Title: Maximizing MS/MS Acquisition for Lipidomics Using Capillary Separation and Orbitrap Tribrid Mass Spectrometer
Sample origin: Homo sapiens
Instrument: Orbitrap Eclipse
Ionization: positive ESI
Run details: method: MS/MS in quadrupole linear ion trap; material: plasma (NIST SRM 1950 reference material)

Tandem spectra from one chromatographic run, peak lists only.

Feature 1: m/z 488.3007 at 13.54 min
- abundant (above 25% of base peak): 119.073
- less abundant (5-25%): 121.152; 133.063; 135.106; 202.132; 327.323; 415.057
- low abundance (below 5%): 95.052; 102.007; 124.889; 133.991; 416.960; 470.292; 471.312

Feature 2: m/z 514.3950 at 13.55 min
- abundant (above 25% of base peak): 89.034; 100.104; 119.110; 133.023
- less abundant (5-25%): 71.051; 85.059; 88.079; 102.092; 123.126; 177.107; 221.094; 285.053; 371.243; 443.355

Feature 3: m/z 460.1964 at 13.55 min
- abundant (above 25% of base peak): 358.979; 429.132
- less abundant (5-25%): 73.061; 90.999; 119.123; 148.982; 166.955; 341.007
- low abundance (below 5%): 59.011; 120.151; 223.182; 225.055; 343.134; 444.981

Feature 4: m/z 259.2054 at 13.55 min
- abundant (above 25% of base peak): 173.098; 259.209
- less abundant (5-25%): 56.952; 69.095; 100.999; 111.009; 123.084; 128.995; 146.992; 149.159; 203.093; 213.103; 217.114; 241.058

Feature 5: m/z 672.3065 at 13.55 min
- abundant (above 25% of base peak): 581.253; 637.345
- less abundant (5-25%): 123.086; 333.344; 525.124; 536.185
- low abundance (below 5%): 115.057; 134.957; 154.836; 386.168; 438.066; 480.877; 558.475; 599.710

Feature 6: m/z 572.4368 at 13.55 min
- abundant (above 25% of base peak): 71.065; 85.058; 89.032; 119.079; 133.075; 177.059
- less abundant (5-25%): 89.998; 123.076; 216.066; 400.979; 412.397; 483.177; 555.200; 556.402

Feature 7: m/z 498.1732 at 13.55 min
- abundant (above 25% of base peak): 102.124; 122.983; 202.212; 334.714
- less abundant (5-25%): 84.995; 89.012; 133.087; 199.141; 284.689; 412.733; 421.050; 427.078; 445.447; 452.112

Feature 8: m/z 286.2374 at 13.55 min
- abundant (above 25% of base peak): 56.949; 69.047; 81.066; 83.072; 85.077; 94.963; 97.029; 109.106; 111.026; 123.084; 134.996; 201.079; 251.193; 268.189

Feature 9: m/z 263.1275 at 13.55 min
- abundant (above 25% of base peak): 95.014; 123.122; 133.081; 245.192
- less abundant (5-25%): 56.971; 69.026; 80.974; 107.102; 108.986; 135.106; 145.071; 149.093; 162.913; 221.091

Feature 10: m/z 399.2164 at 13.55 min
- abundant (above 25% of base peak): 119.090; 199.057
- less abundant (5-25%): 54.897; 57.037; 71.048; 83.069; 101.023; 110.985; 120.110; 129.053; 143.039; 213.043; 299.240; 343.137

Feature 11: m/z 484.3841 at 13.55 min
- abundant (above 25% of base peak): 85.035; 88.052; 89.041; 133.096; 284.924; 412.925
- less abundant (5-25%): 56.930; 70.988; 102.132; 123.107; 184.034; 202.097; 335.186; 467.440

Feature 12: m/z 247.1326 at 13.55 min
- abundant (above 25% of base peak): 57.042; 69.078; 95.014; 107.095; 119.027; 135.077; 149.004; 159.006; 187.192; 189.190; 219.052; 229.173
- less abundant (5-25%): 81.047; 133.067

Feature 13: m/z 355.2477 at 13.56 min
- abundant (above 25% of base peak): 73.034; 91.017; 119.098; 284.970
- low abundance (below 5%): 56.951; 95.033; 123.076; 134.982; 151.103; 221.097; 267.221; 268.853; 269.180; 337.289

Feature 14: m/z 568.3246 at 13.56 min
- abundant (above 25% of base peak): 104.053; 184.098; 299.049
- less abundant (5-25%): 215.921; 216.239; 238.279; 242.107; 298.159; 368.299; 497.319; 515.354; 532.395; 533.106; 550.690

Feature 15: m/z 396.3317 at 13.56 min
- abundant (above 25% of base peak): 84.976; 89.000; 133.141
- less abundant (5-25%): 56.912; 60.083; 71.005; 83.052; 101.009; 121.089; 200.176; 225.943; 239.097; 378.162; 379.268

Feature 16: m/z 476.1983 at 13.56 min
- abundant (above 25% of base peak): 102.106; 119.121; 120.127; 123.112; 133.079; 184.129; 202.086; 238.968; 240.068; 241.112; 284.125; 298.090; 334.676; 372.095

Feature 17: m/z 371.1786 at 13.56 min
- abundant (above 25% of base peak): 73.041; 91.009; 101.074; 111.073; 129.063; 147.026; 285.031; 301.028
- less abundant (5-25%): 57.009; 70.981; 148.962; 151.003; 167.005; 355.041

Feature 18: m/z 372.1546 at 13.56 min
- abundant (above 25% of base peak): 73.034; 91.089; 100.995; 111.072; 119.022; 129.023; 130.000; 146.989; 284.075; 285.049; 286.006; 301.817; 314.186; 356.116

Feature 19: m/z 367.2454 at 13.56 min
- abundant (above 25% of base peak): 226.013; 244.032
- less abundant (5-25%): 58.968; 84.976; 121.065; 123.015; 133.058; 151.171; 174.997; 197.076; 203.076; 311.103; 331.259; 349.245

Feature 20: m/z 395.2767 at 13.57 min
- abundant (above 25% of base peak): 133.073; 197.116; 225.115; 335.158
- less abundant (5-25%): 95.006; 105.001; 121.011; 123.068; 135.086; 171.048; 181.085; 199.147; 301.141; 377.208

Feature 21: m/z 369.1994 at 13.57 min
- abundant (above 25% of base peak): 149.012; 167.019; 299.018
- less abundant (5-25%): 73.055; 91.070; 225.029; 281.075; 282.948; 327.114
- low abundance (below 5%): 119.083; 166.166; 168.993; 295.181; 313.072

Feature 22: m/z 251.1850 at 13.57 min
- abundant (above 25% of base peak): 57.007; 58.898; 134.006; 196.072; 235.123
- less abundant (5-25%): 59.937; 104.975; 149.041; 149.878; 164.104; 191.132; 210.095; 224.076; 234.168

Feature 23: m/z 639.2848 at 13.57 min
- abundant (above 25% of base peak): 216.026; 584.251
- less abundant (5-25%): 123.049; 125.017; 353.344; 369.233; 480.721; 485.391; 499.194; 533.295; 551.386; 584.815; 605.627; 622.363

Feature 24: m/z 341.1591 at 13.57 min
- abundant (above 25% of base peak): 72.905; 91.019; 99.029; 324.989
- less abundant (5-25%): 54.936; 56.984; 95.114; 123.064; 133.131; 177.196; 225.160; 285.177; 299.053; 323.217

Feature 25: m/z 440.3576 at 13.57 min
- abundant (above 25% of base peak): 58.923; 71.104; 85.107; 88.981; 133.124; 164.009; 176.999; 423.341
- less abundant (5-25%): 57.008; 119.149; 195.154; 239.090; 283.129; 422.348

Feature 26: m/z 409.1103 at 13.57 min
- abundant (above 25% of base peak): 228.934; 270.968
- less abundant (5-25%): 123.111; 132.871; 149.080; 171.105; 211.063; 288.834; 301.031; 335.164; 349.252; 353.148; 367.121; 391.127

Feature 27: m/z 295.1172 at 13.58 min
- abundant (above 25% of base peak): 225.079
- less abundant (5-25%): 56.963; 91.074; 221.152; 222.086; 227.022
- low abundance (below 5%): 123.075; 133.016; 137.112; 165.056; 179.150; 193.075; 239.094; 277.180

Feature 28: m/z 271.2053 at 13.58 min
- abundant (above 25% of base peak): 54.939; 56.951; 68.939; 71.057; 81.088; 83.106; 85.101; 95.084; 96.971; 109.052; 123.122; 146.989; 229.059; 253.181

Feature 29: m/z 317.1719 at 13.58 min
- abundant (above 25% of base peak): 56.953; 95.003; 102.009; 123.144; 133.163; 146.965; 216.149; 217.087; 243.032; 253.117; 257.142; 261.183; 271.175; 299.315

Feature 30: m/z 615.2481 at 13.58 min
- abundant (above 25% of base peak): 312.971; 331.087; 541.243; 597.205
- less abundant (5-25%): 82.996; 119.092; 123.075; 329.191; 355.036; 369.028; 387.406; 485.174; 555.151; 559.082
